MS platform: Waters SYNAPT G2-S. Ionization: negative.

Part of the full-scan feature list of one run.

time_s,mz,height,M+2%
478,1035.459,2.8e2,-
479,497.286,9.3e2,-
479,227.129,9.1e2,-
479,837.548,6.2e2,-
479,817.575,3.9e2,-
480,453.225,1.7e3,-
480,249.111,1.1e3,-
480,801.541,5.8e2,-
480,820.464,4.0e2,-
480,661.255,3.5e2,-
481,153.092,1.0e3,-
481,816.518,6.5e2,-
481,506.323,5.3e2,-
481,779.343,4.7e2,-
481,225.113,4.3e2,-
481,394.141,3.0e2,-
482,185.118,1.3e3,-
482,429.157,7.9e2,-
482,718.530,7.0e2,-
482,749.577,6.5e2,-
482,291.163,5.4e2,-
482,607.284,4.9e2,-
482,317.175,4.8e2,-
482,750.528,4.1e2,-
483,211.134,1.4e3,-
483,329.234,7.5e2,-
483,740.526,7.0e2,-
483,572.293,4.7e2,-
483,858.494,4.6e2,-
483,643.281,4.4e2,-
483,303.198,4.0e2,-
485,435.204,1.5e3,-
485,509.213,1.1e3,-
485,637.255,1.0e3,-
485,279.124,7.8e2,-
485,971.505,3.7e2,-
485,537.329,3.4e2,-
485,415.173,2.7e2,-
486,223.134,1.3e3,-
486,193.085,1.0e3,-
486,263.093,7.9e2,-
486,187.134,6.0e2,-
486,680.240,4.1e2,-
486,255.122,4.0e2,-
486,689.290,3.8e2,-
487,450.261,1.7e3,-
487,658.320,1.5e3,-
487,269.131,9.9e2,-
487,347.185,9.8e2,-
487,806.489,9.3e2,-
487,522.286,6.2e2,-
487,918.542,4.3e2,-
487,387.168,4.3e2,-
487,439.305,3.9e2,-
488,415.233,9.6e2,-
488,377.197,5.7e2,-
488,818.564,4.9e2,-
488,167.108,4.2e2,-
489,284.965,1.7e3,-
489,772.226,9.8e2,-
489,705.242,7.0e2,-
489,863.563,5.3e2,-
490,900.488,9.4e2,-
490,806.497,9.1e2,-
490,373.164,4.9e2,-
490,503.295,4.1e2,-
490,359.187,3.6e2,-
490,295.608,3.4e2,-
490,311.167,3.3e2,-
490,698.221,3.3e2,-
491,319.119,1.0e3,-
491,261.150,7.9e2,-
491,345.171,5.6e2,-
491,201.150,3.9e2,-
491,815.497,3.7e2,-
491,408.157,3.5e2,-
491,555.317,3.1e2,-
491,186.073,3.0e2,-
492,617.268,1.3e3,-
492,613.331,8.3e2,-
492,503.289,7.6e2,-
492,688.277,5.2e2,-
492,542.288,4.8e2,-
492,860.691,4.2e2,-
493,704.238,1.7e3,-
493,793.360,1.6e3,-
493,621.280,9.5e2,-
493,688.548,5.0e2,-
493,891.466,4.7e2,-
493,840.565,3.1e2,-
494,435.204,1.1e3,-
494,924.501,7.0e2,-
494,876.509,6.1e2,-
494,840.212,5.6e2,-
494,506.327,5.1e2,-
494,536.299,3.8e2,-
494,623.300,3.7e2,-
494,1035.457,3.6e2,-
496,940.546,7.1e2,-
496,820.462,4.9e2,-
